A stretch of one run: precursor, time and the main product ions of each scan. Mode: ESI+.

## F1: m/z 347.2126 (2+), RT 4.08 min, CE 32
481.3266 -- 9
352.2475 -- 13
347.2127 -- 100
338.2096 -- 12
334.2356 -- 7
324.7011 -- 6
295.6993 -- 12
287.6879 -- 18
287.1862 -- 61
278.1807 -- 9
273.1885 -- 15
265.1905 -- 15
264.1824 -- 13
256.1873 -- 11
213.0976 -- 8
130.0868 -- 8
110.0713 -- 16
84.0809 -- 39

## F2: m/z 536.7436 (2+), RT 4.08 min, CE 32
536.7363 -- 100
518.4158 -- 19
462.3469 -- 16
421.7166 -- 27
408.2948 -- 29
253.0946 -- 14
231.0977 -- 16
205.1235 -- 14
203.1039 -- 24
129.1387 -- 37
129.1029 -- 24
113.1154 -- 16
112.1122 -- 63
110.0714 -- 94
98.0966 -- 15
86.0967 -- 16
84.0808 -- 58
84.0443 -- 16

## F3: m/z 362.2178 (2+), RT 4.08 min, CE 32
562.8069 -- 25
362.2206 -- 100
353.2156 -- 36
320.8009 -- 23
287.6904 -- 25
287.1851 -- 68
278.1801 -- 24
265.1946 -- 27
256.1879 -- 27
156.0769 -- 26
129.1027 -- 32
110.0711 -- 64
108.2699 -- 20
96.7757 -- 18
90.0029 -- 18
86.0955 -- 20
84.0804 -- 70
59.2823 -- 19

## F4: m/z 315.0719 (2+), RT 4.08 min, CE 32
415.1823 -- 15
360.6401 -- 14
303.6005 -- 15
289.7828 -- 23
283.7811 -- 27
282.5955 -- 49
276.1663 -- 89
273.5909 -- 14
253.0930 -- 20
175.1189 -- 58
170.0598 -- 21
159.0918 -- 22
158.0919 -- 18
130.0653 -- 100
110.0715 -- 80
88.0394 -- 25
87.0552 -- 35
70.0652 -- 22

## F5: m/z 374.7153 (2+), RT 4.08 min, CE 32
593.3445 -- 31
357.6920 -- 24
286.1749 -- 15
263.1760 -- 11
200.0923 -- 16
156.0767 -- 98
142.1109 -- 13
129.1028 -- 34
110.0714 -- 100
92.8334 -- 8
87.0561 -- 12
86.0968 -- 31
84.0811 -- 53
84.0444 -- 10
70.0654 -- 20
66.3383 -- 8
55.2365 -- 10
52.9368 -- 9

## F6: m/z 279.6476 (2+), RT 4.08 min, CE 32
262.1077 -- 33
243.1384 -- 16
234.1118 -- 38
233.0671 -- 14
226.1246 -- 12
221.0178 -- 45
220.8789 -- 13
208.8810 -- 13
191.0484 -- 12
183.1125 -- 49
166.0861 -- 23
149.0232 -- 100
136.0759 -- 85
120.0803 -- 17
116.0701 -- 83
110.0713 -- 33
104.1066 -- 21
70.0649 -- 19

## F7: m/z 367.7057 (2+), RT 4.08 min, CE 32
530.3094 -- 8
529.3079 -- 7
430.7401 -- 9
430.2428 -- 14
361.2005 -- 9
203.1034 -- 12
197.1044 -- 10
156.0763 -- 8
130.1044 -- 13
129.1023 -- 100
110.0711 -- 34
86.0967 -- 13
85.0844 -- 8
84.0808 -- 77
84.0441 -- 12
71.0687 -- 7
70.0651 -- 45
60.0446 -- 10

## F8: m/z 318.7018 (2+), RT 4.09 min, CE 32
480.3145 -- 16
351.2362 -- 18
318.6979 -- 69
309.1909 -- 26
295.6860 -- 32
287.1805 -- 21
286.6799 -- 100
277.6748 -- 24
272.6823 -- 27
264.6850 -- 31
264.1775 -- 16
263.6776 -- 29
255.6794 -- 34
156.0769 -- 25
130.0863 -- 19
110.0715 -- 39
85.0844 -- 15
84.0808 -- 86

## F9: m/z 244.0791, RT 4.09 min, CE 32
244.0777 -- 100
229.9272 -- 5
226.0668 -- 9
185.9059 -- 3
129.1020 -- 2
70.0644 -- 7

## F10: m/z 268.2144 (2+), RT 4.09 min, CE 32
478.3633 -- 10
408.2943 -- 6
407.2905 -- 26
389.2790 -- 7
317.2099 -- 5
268.2145 -- 96
260.2028 -- 29
259.7017 -- 100
259.2095 -- 8
251.1980 -- 9
250.6963 -- 31
222.1659 -- 9
213.1622 -- 15
205.1227 -- 8
112.1122 -- 37
98.0964 -- 6
84.0809 -- 26
58.0655 -- 27

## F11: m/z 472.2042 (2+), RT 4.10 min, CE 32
577.2766 -- 26
464.1939 -- 12
463.6924 -- 28
462.2474 -- 22
454.2806 -- 22
420.1776 -- 16
415.1828 -- 11
358.1704 -- 15
357.6697 -- 47
253.0938 -- 14
201.1233 -- 11
175.1198 -- 25
130.0661 -- 10
129.1025 -- 36
110.0715 -- 100
88.0392 -- 10
84.0808 -- 23
70.0654 -- 23

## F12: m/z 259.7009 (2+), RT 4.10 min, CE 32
407.2883 -- 19
389.2813 -- 9
259.7017 -- 100
251.1974 -- 12
250.6964 -- 42
242.1384 -- 10
227.9378 -- 8
222.1660 -- 10
214.1437 -- 11
213.1638 -- 9
183.9133 -- 7
160.0612 -- 4
138.6249 -- 7
127.0495 -- 4
112.1122 -- 37
98.0958 -- 4
84.0809 -- 27
58.0654 -- 9

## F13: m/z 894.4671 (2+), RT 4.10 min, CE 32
1216.5828 -- 4
1199.5813 -- 2
894.4615 -- 100
886.9561 -- 2
886.4486 -- 7
885.9606 -- 9
829.4449 -- 2
828.9316 -- 3
828.4298 -- 5
473.2222 -- 4
360.1390 -- 11
259.0928 -- 3
231.0980 -- 15
226.1190 -- 3
215.1404 -- 3
203.1031 -- 9
140.0714 -- 2
129.1027 -- 7

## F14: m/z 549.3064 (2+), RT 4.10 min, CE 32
858.4912 -- 3
549.3055 -- 100
543.2673 -- 4
542.9340 -- 6
534.5914 -- 6
534.2610 -- 9
529.3118 -- 6
471.5444 -- 4
434.2693 -- 3
240.1354 -- 3
203.1024 -- 10
201.1238 -- 11
187.1440 -- 8
156.0769 -- 10
129.1023 -- 35
110.0714 -- 19
86.0964 -- 7
84.0808 -- 19

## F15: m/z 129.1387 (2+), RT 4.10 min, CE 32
133.0251 -- 6
129.1387 -- 38
127.0347 -- 11
115.0147 -- 66
113.0184 -- 12
112.1123 -- 50
97.0039 -- 4
96.9372 -- 7
84.0809 -- 56
84.0445 -- 100
83.0695 -- 12
83.0492 -- 5
82.0650 -- 6
72.0807 -- 4
68.9971 -- 4
58.0654 -- 5
56.0499 -- 3
55.0543 -- 4

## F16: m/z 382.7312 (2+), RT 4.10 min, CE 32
382.7272 -- 17
379.2183 -- 18
374.2185 -- 19
365.2125 -- 21
287.1858 -- 22
221.1036 -- 17
202.1069 -- 59
187.1450 -- 63
156.1039 -- 14
156.0772 -- 22
143.1182 -- 23
129.1026 -- 52
110.0711 -- 100
101.0709 -- 28
86.0962 -- 47
84.0810 -- 79
84.0441 -- 69
70.0652 -- 93

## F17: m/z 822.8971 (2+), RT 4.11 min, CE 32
822.9000 -- 100
814.3956 -- 25
813.8907 -- 47
804.8724 -- 8
801.3855 -- 22
800.8966 -- 33
800.3859 -- 13
792.4017 -- 9
778.3845 -- 13
718.2539 -- 13
706.8080 -- 8
690.2550 -- 9
302.8094 -- 7
204.0857 -- 8
201.1240 -- 9
156.0767 -- 20
129.1026 -- 18
126.0552 -- 7

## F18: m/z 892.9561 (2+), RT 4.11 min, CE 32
884.4164 -- 36
883.9150 -- 45
712.3519 -- 31
409.1933 -- 26
302.7995 -- 30
172.5637 -- 28
129.1017 -- 100
128.1729 -- 27

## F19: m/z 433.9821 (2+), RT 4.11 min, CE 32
490.9357 -- 9
480.9373 -- 11
462.9237 -- 16
201.1233 -- 82
186.0890 -- 9
183.1136 -- 10
158.0936 -- 13
156.0775 -- 35
152.1438 -- 13
141.1023 -- 10
129.1027 -- 69
110.0714 -- 100
88.0393 -- 29
87.0554 -- 11
86.0965 -- 57
84.0809 -- 43
84.0441 -- 10
70.0652 -- 12

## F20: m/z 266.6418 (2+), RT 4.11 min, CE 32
302.7656 -- 13
250.1083 -- 31
249.0970 -- 60
248.1166 -- 32
237.9086 -- 16
221.1045 -- 50
220.1188 -- 26
179.1215 -- 11
156.0771 -- 32
132.0806 -- 20
129.1027 -- 29
129.0669 -- 14
120.0814 -- 45
110.0712 -- 100
84.0807 -- 25
78.2629 -- 12
70.0650 -- 13
64.7928 -- 11

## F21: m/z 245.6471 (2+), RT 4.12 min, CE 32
371.2302 -- 19
240.1338 -- 45
231.9696 -- 15
227.9421 -- 15
217.9549 -- 34
213.9602 -- 26
201.9227 -- 21
199.9435 -- 28
185.9283 -- 14
183.9121 -- 91
129.1025 -- 100
113.0348 -- 29
104.1074 -- 14
86.0967 -- 24
84.0813 -- 32
84.0445 -- 51
74.0599 -- 58
56.0500 -- 24

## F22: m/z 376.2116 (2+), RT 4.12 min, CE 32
596.3682 -- 15
595.3702 -- 26
367.2047 -- 20
358.6940 -- 21
352.2485 -- 23
344.7008 -- 26
334.2399 -- 19
302.7766 -- 17
295.6998 -- 18
287.6932 -- 15
287.1860 -- 37
264.1827 -- 17
156.0770 -- 100
134.0449 -- 14
110.0716 -- 53
88.0397 -- 25
84.0809 -- 90
70.0655 -- 26

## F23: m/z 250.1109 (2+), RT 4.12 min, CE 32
422.1631 -- 20
333.0872 -- 22
332.0970 -- 17
308.0995 -- 44
287.0773 -- 17
269.1609 -- 31
253.0924 -- 46
200.5853 -- 22
197.5927 -- 14
197.0969 -- 20
188.9700 -- 14
188.0932 -- 24
110.0716 -- 88
98.0232 -- 17
88.0394 -- 92
86.0964 -- 100
70.0291 -- 15
69.0698 -- 36

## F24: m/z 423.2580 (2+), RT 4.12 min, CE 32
586.2681 -- 11
423.2597 -- 27
417.8619 -- 6
399.8513 -- 5
218.1508 -- 7
216.0976 -- 12
203.1017 -- 7
185.0914 -- 6
157.0971 -- 10
129.1023 -- 41
110.0714 -- 30
105.0658 -- 17
102.0550 -- 7
101.0712 -- 9
84.0809 -- 30
84.0445 -- 19
70.0653 -- 100
60.0447 -- 11

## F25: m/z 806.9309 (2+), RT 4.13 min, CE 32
1483.1686 -- 2
1086.5609 -- 3
949.5262 -- 4
821.4448 -- 3
806.9249 -- 100
798.9156 -- 4
798.4081 -- 2
797.9363 -- 2
749.4243 -- 4
738.8964 -- 3
738.3961 -- 6
343.1622 -- 4
249.0971 -- 2
229.1209 -- 2
221.1064 -- 2
201.1222 -- 9
156.0776 -- 13
129.1031 -- 4

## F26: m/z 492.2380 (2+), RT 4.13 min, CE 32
705.3569 -- 12
590.3342 -- 10
577.2723 -- 7
492.2381 -- 100
483.7345 -- 8
483.2317 -- 10
481.2404 -- 7
434.7278 -- 9
421.7144 -- 14
253.0938 -- 7
236.0657 -- 15
207.1238 -- 21
156.0771 -- 12
129.1024 -- 19
110.0714 -- 65
86.0960 -- 16
84.0814 -- 16
70.0650 -- 23

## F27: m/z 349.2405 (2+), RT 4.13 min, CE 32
398.2948 -- 32
340.2341 -- 67
335.0920 -- 100
331.2291 -- 73
302.7943 -- 47
280.2141 -- 73
222.3582 -- 30
221.8185 -- 28
221.1513 -- 39
201.4347 -- 26
176.0937 -- 43
161.8008 -- 30
111.0521 -- 30
110.0720 -- 43
102.6568 -- 27
98.0968 -- 28
88.2433 -- 27
84.0812 -- 58

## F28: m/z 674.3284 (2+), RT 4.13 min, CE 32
947.4879 -- 5
819.4406 -- 4
691.3405 -- 7
674.3271 -- 100
666.2819 -- 3
665.8195 -- 9
665.3245 -- 13
576.3127 -- 6
552.2913 -- 9
519.4198 -- 3
477.2355 -- 5
355.1638 -- 7
337.1488 -- 4
239.1513 -- 4
227.0666 -- 10
129.1020 -- 14
110.0714 -- 5
101.0705 -- 5

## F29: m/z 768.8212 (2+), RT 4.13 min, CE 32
825.4517 -- 37
824.9483 -- 100
768.8238 -- 76
746.8003 -- 35
746.3061 -- 33
672.0106 -- 22
618.3292 -- 51
617.9910 -- 60
550.3042 -- 30
274.0945 -- 23
204.0878 -- 23
201.1231 -- 31
186.0780 -- 29
142.1110 -- 25
138.0562 -- 27
129.1028 -- 40
126.0551 -- 34
110.0714 -- 39

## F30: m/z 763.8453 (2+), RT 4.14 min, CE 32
763.8367 -- 100
755.3186 -- 7
754.8265 -- 5
754.3061 -- 2
742.3449 -- 2
741.8416 -- 7
728.3248 -- 5
726.7919 -- 2
719.8134 -- 4
719.3220 -- 8
675.2323 -- 2
664.2712 -- 3
656.7707 -- 3
650.2874 -- 2
603.2504 -- 2
592.2758 -- 3
521.2444 -- 2
110.0716 -- 2

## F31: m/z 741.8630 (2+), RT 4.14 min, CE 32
1268.5947 -- 13
946.4224 -- 8
741.8671 -- 53
703.3386 -- 6
635.2977 -- 37
634.7969 -- 100
629.7868 -- 18
626.2971 -- 6
590.2756 -- 7
445.2408 -- 14
295.1427 -- 7
216.0973 -- 6
215.1395 -- 7
187.1440 -- 38
185.0920 -- 9
157.0969 -- 10
129.1025 -- 22
110.0718 -- 8

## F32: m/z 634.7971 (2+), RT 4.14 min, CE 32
634.7976 -- 100
626.2858 -- 7
625.7933 -- 6
590.7734 -- 4
590.2716 -- 9
586.2710 -- 4
570.2902 -- 4
433.2432 -- 3
295.1423 -- 4
258.1062 -- 3
218.1501 -- 8
216.0984 -- 5
185.0923 -- 4
157.0972 -- 8
129.1024 -- 12
110.0714 -- 13
105.0659 -- 4
101.0711 -- 7

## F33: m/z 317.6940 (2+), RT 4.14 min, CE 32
335.0923 -- 57
317.6954 -- 91
286.1776 -- 28
264.1838 -- 18
241.1077 -- 24
229.1199 -- 68
205.0817 -- 33
201.1243 -- 37
198.0869 -- 18
187.1094 -- 17
183.1142 -- 23
156.0771 -- 31
115.0761 -- 20
110.0715 -- 31
86.0967 -- 100
85.0288 -- 16
84.0809 -- 47
69.0702 -- 14

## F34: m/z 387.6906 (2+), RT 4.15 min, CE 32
643.2800 -- 21
626.2537 -- 11
528.2538 -- 13
417.2214 -- 8
400.1951 -- 14
372.1990 -- 7
322.1461 -- 8
271.1513 -- 17
254.1244 -- 24
247.1291 -- 17
212.0957 -- 7
201.1231 -- 10
195.0778 -- 6
132.1020 -- 48
88.0394 -- 22
87.0554 -- 14
86.0965 -- 100
84.0446 -- 25

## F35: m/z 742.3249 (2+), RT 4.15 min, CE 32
1268.5929 -- 13
946.4285 -- 19
703.3370 -- 15
635.2967 -- 55
634.7975 -- 100
630.2869 -- 19
629.7888 -- 40
621.2754 -- 12
532.2741 -- 16
445.2403 -- 38
295.1411 -- 18
261.1555 -- 14
187.1441 -- 50
186.1241 -- 14
185.0919 -- 14
157.0974 -- 21
129.1023 -- 45
110.0713 -- 11

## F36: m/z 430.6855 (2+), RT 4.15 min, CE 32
546.2874 -- 19
373.1734 -- 28
372.1942 -- 14
328.1129 -- 20
271.0930 -- 15
262.1396 -- 32
240.1338 -- 33
239.1505 -- 20
154.0500 -- 49
152.0572 -- 19
134.0447 -- 16
129.1024 -- 100
102.0551 -- 18
101.0713 -- 19
88.0394 -- 27
84.0809 -- 39
84.0445 -- 31
72.0809 -- 24

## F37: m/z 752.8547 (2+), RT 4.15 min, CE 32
1290.5652 -- 11
1033.4095 -- 8
968.4041 -- 9
853.3766 -- 7
752.8631 -- 100
744.7993 -- 9
744.3160 -- 11
675.2399 -- 15
646.2979 -- 12
645.7866 -- 30
640.7766 -- 14
603.2537 -- 13
381.1508 -- 7
187.1437 -- 30
186.1240 -- 9
185.0924 -- 8
157.0972 -- 10
129.1025 -- 34

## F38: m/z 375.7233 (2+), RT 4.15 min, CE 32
595.3655 -- 36
481.3237 -- 15
375.7234 -- 20
367.2084 -- 12
366.7136 -- 8
358.6983 -- 32
352.2490 -- 9
287.1858 -- 23
264.1861 -- 8
177.6943 -- 6
156.0771 -- 100
110.0711 -- 29
88.0389 -- 18
87.0552 -- 18
86.0961 -- 10
84.0806 -- 23
84.0446 -- 7

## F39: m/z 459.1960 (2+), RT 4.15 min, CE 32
452.2269 -- 15
437.2238 -- 14
436.7188 -- 25
421.2177 -- 8
284.1377 -- 9
262.1405 -- 8
229.0806 -- 8
185.0923 -- 11
171.0773 -- 7
147.0758 -- 16
130.0498 -- 16
129.1025 -- 24
110.0715 -- 100
101.0708 -- 10
86.0965 -- 13
84.0803 -- 17
84.0446 -- 18
72.0808 -- 10

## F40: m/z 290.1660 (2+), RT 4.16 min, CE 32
367.2096 -- 9
279.1114 -- 10
276.0751 -- 39
258.0658 -- 19
244.1172 -- 24
233.1086 -- 10
202.1075 -- 20
164.0828 -- 8
156.1031 -- 11
156.0773 -- 12
136.0876 -- 16
130.0653 -- 14
116.0706 -- 34
110.0715 -- 72
95.0607 -- 12
86.0968 -- 12
84.0812 -- 16
70.0653 -- 100

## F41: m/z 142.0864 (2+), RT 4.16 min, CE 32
246.1298 -- 15
142.0862 -- 100
125.0240 -- 20
114.9654 -- 12
114.0909 -- 22
110.0715 -- 22
98.9594 -- 28
97.0285 -- 13
96.0811 -- 18
69.0331 -- 19

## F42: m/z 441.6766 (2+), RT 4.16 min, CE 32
435.2336 -- 9
420.1827 -- 32
419.6813 -- 100
411.1712 -- 12
410.6783 -- 16
393.2222 -- 8
328.1108 -- 9
271.0924 -- 12
243.0963 -- 14
129.1016 -- 25
110.0714 -- 24
102.0546 -- 9
101.0707 -- 8
86.0962 -- 10
84.0809 -- 21
84.0443 -- 19
72.0809 -- 11
70.0652 -- 35

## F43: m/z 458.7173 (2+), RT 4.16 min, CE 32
452.2266 -- 13
437.2013 -- 9
436.7229 -- 27
427.1367 -- 7
284.1371 -- 7
171.0762 -- 7
156.0772 -- 13
147.0766 -- 23
143.0812 -- 11
138.0667 -- 10
130.0500 -- 9
129.1019 -- 33
110.0715 -- 100
86.0967 -- 19
84.0809 -- 29
84.0445 -- 20
72.0807 -- 9
70.0653 -- 10

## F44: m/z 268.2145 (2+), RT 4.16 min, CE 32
478.3586 -- 9
407.2899 -- 21
389.2784 -- 7
268.2144 -- 100
260.2028 -- 29
259.7017 -- 95
259.2094 -- 8
251.1968 -- 9
250.6965 -- 31
222.1675 -- 7
213.1617 -- 14
205.1222 -- 7
138.6260 -- 4
129.1378 -- 4
112.1123 -- 37
98.0962 -- 5
84.0809 -- 26
58.0655 -- 23

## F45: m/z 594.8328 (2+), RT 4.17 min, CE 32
594.8343 -- 100
589.3320 -- 7
586.8174 -- 21
586.3221 -- 62
585.8292 -- 42
490.2626 -- 11
419.2245 -- 7
240.1343 -- 11
234.1084 -- 18
212.1025 -- 8
186.1240 -- 18
184.1086 -- 7
147.0766 -- 16
140.0705 -- 9
130.0500 -- 13
129.1024 -- 81
84.0808 -- 27
84.0445 -- 10

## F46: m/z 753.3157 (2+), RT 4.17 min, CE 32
1290.5688 -- 2
968.4102 -- 3
778.3466 -- 2
753.3214 -- 100
744.7983 -- 3
744.3246 -- 2
675.2330 -- 4
646.2878 -- 3
645.7888 -- 7
640.7751 -- 3
603.2549 -- 4
381.1500 -- 2
295.1400 -- 2
187.1429 -- 6
186.1246 -- 3
185.0934 -- 2
157.0974 -- 3
129.1024 -- 10

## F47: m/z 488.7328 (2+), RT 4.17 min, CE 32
853.4100 -- 9
755.3354 -- 10
754.3378 -- 28
383.1556 -- 12
377.6726 -- 10
372.1891 -- 9
355.1612 -- 45
337.1498 -- 16
240.1344 -- 14
239.1500 -- 10
226.1184 -- 9
129.1024 -- 36
106.0500 -- 57
102.0550 -- 14
101.0712 -- 11
84.0809 -- 14
84.0445 -- 25
72.0809 -- 100

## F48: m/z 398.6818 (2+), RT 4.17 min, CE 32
455.2537 -- 12
454.9293 -- 26
449.5847 -- 12
398.6817 -- 29
391.8886 -- 13
201.1234 -- 76
186.1246 -- 13
158.0932 -- 12
156.0776 -- 31
130.1061 -- 27
129.1025 -- 100
110.0715 -- 71
88.0394 -- 22
87.0553 -- 11
86.0965 -- 58
84.0810 -- 50
84.0445 -- 15
72.0809 -- 42

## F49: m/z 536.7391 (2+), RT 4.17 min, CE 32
633.2993 -- 10
536.7386 -- 100
470.2361 -- 12
440.1775 -- 9
311.1348 -- 34
276.1551 -- 20
241.0815 -- 15
200.1031 -- 12
195.0872 -- 21
183.0765 -- 24
167.0929 -- 16
155.0814 -- 32
136.0758 -- 21
129.1022 -- 21
110.0715 -- 66
101.0710 -- 39
84.0808 -- 18
84.0444 -- 39

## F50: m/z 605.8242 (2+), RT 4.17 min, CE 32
981.5424 -- 5
724.4024 -- 9
611.3127 -- 7
605.8251 -- 100
597.8088 -- 19
597.3134 -- 56
596.8206 -- 37
588.3118 -- 7
240.1346 -- 4
212.1026 -- 4
184.1085 -- 7
147.0770 -- 5
140.0705 -- 7
130.0497 -- 5
129.1024 -- 19
101.0711 -- 5
84.0810 -- 8
84.0444 -- 9

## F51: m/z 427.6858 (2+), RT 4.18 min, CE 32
416.6975 -- 25
416.4423 -- 14
406.1860 -- 24
405.6895 -- 77
378.1744 -- 12
335.1673 -- 17
213.1222 -- 13
201.1228 -- 17
156.0768 -- 40
136.0863 -- 16
129.1026 -- 18
112.0879 -- 11
110.0714 -- 100
88.0392 -- 13
86.0964 -- 12
84.0804 -- 15
84.0448 -- 21
72.0808 -- 18

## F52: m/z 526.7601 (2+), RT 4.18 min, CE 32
520.6013 -- 14
520.2679 -- 19
512.9056 -- 8
512.5710 -- 50
512.2386 -- 73
505.2686 -- 12
504.7622 -- 27
496.2567 -- 8
263.1491 -- 9
164.0816 -- 20
136.0878 -- 25
129.1025 -- 23
110.0714 -- 100
101.0712 -- 8
95.0608 -- 12
86.0966 -- 19
84.0808 -- 18
84.0445 -- 15

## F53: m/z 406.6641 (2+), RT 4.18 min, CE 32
406.6639 -- 88
398.1503 -- 18
397.6613 -- 37
350.1200 -- 24
341.6131 -- 15
341.1163 -- 18
310.1743 -- 40
254.1242 -- 26
213.1231 -- 100
195.1133 -- 29
136.0752 -- 16
129.1026 -- 34
126.0551 -- 29
110.0716 -- 49
86.0962 -- 53
84.0805 -- 27
72.0806 -- 18
70.0652 -- 47

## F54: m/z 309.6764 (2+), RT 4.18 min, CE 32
371.2283 -- 8
301.1712 -- 17
300.6711 -- 47
292.1602 -- 9
260.1969 -- 17
240.1344 -- 26
212.1028 -- 11
185.0916 -- 13
184.1084 -- 12
140.0706 -- 27
132.1021 -- 25
129.1024 -- 100
102.0550 -- 20
101.0710 -- 10
86.0965 -- 73
84.0808 -- 41
84.0445 -- 45
74.0602 -- 10

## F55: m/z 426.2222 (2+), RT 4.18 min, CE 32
444.2140 -- 8
426.2235 -- 38
422.2192 -- 10
418.4097 -- 7
418.2125 -- 7
377.1534 -- 7
361.1682 -- 7
249.0979 -- 27
221.1028 -- 23
201.1243 -- 19
156.0774 -- 20
132.1024 -- 8
129.1025 -- 40
110.0715 -- 100
87.0552 -- 7
86.0966 -- 30
84.0809 -- 40
84.0445 -- 13

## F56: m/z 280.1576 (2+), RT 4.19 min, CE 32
263.1102 -- 9
148.0475 -- 4
137.0792 -- 88
136.0758 -- 68
120.0530 -- 3
119.0496 -- 3
117.0741 -- 55
116.0706 -- 100
114.0552 -- 4
71.0690 -- 4
70.0652 -- 9

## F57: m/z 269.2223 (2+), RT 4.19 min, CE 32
480.3812 -- 9
409.3059 -- 20
391.2933 -- 7
269.2223 -- 100
261.2109 -- 24
260.7094 -- 92
260.2155 -- 10
252.2048 -- 8
251.7037 -- 29
242.6990 -- 9
223.1756 -- 8
214.1704 -- 8
174.1375 -- 6
165.1340 -- 6
112.1121 -- 31
98.0963 -- 5
84.0809 -- 25
58.0654 -- 25

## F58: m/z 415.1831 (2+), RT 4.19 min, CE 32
577.2728 -- 39
462.2453 -- 30
415.1830 -- 100
406.6753 -- 19
406.1795 -- 32
397.6633 -- 14
357.6690 -- 34
274.1183 -- 11
253.0928 -- 66
236.0656 -- 20
235.0830 -- 14
225.0984 -- 27
175.1194 -- 30
158.0928 -- 11
136.0867 -- 14
130.0656 -- 13
110.0714 -- 87
84.0445 -- 16

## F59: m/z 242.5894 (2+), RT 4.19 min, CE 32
242.5894 -- 60
233.5854 -- 13
227.9339 -- 8
224.0895 -- 80
207.0975 -- 8
206.5963 -- 34
198.0912 -- 14
197.5911 -- 100
184.5838 -- 8
183.9126 -- 27
171.0775 -- 12
162.0734 -- 17
154.0550 -- 8
153.0522 -- 79
135.0498 -- 8
112.0371 -- 73
60.5271 -- 10
60.5211 -- 11

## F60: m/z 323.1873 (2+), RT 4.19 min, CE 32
323.1873 -- 100
314.6806 -- 8
314.1819 -- 20
305.1787 -- 5
288.2052 -- 6
267.1452 -- 8
266.6454 -- 43
258.1379 -- 4
257.6391 -- 11
216.0486 -- 10
175.1201 -- 7
115.0867 -- 8
112.0875 -- 5
102.0546 -- 5
90.0552 -- 11
86.0963 -- 10
84.0445 -- 7
70.0652 -- 10

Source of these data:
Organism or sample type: Homo sapiens
Mass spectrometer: Thermo Q Exactive HF-X Orbitrap
Preparation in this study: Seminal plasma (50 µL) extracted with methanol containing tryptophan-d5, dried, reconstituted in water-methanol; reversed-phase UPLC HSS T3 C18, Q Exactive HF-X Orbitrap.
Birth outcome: Live birth
Clinical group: normal semen quality
Material: seminal plasma
Sample: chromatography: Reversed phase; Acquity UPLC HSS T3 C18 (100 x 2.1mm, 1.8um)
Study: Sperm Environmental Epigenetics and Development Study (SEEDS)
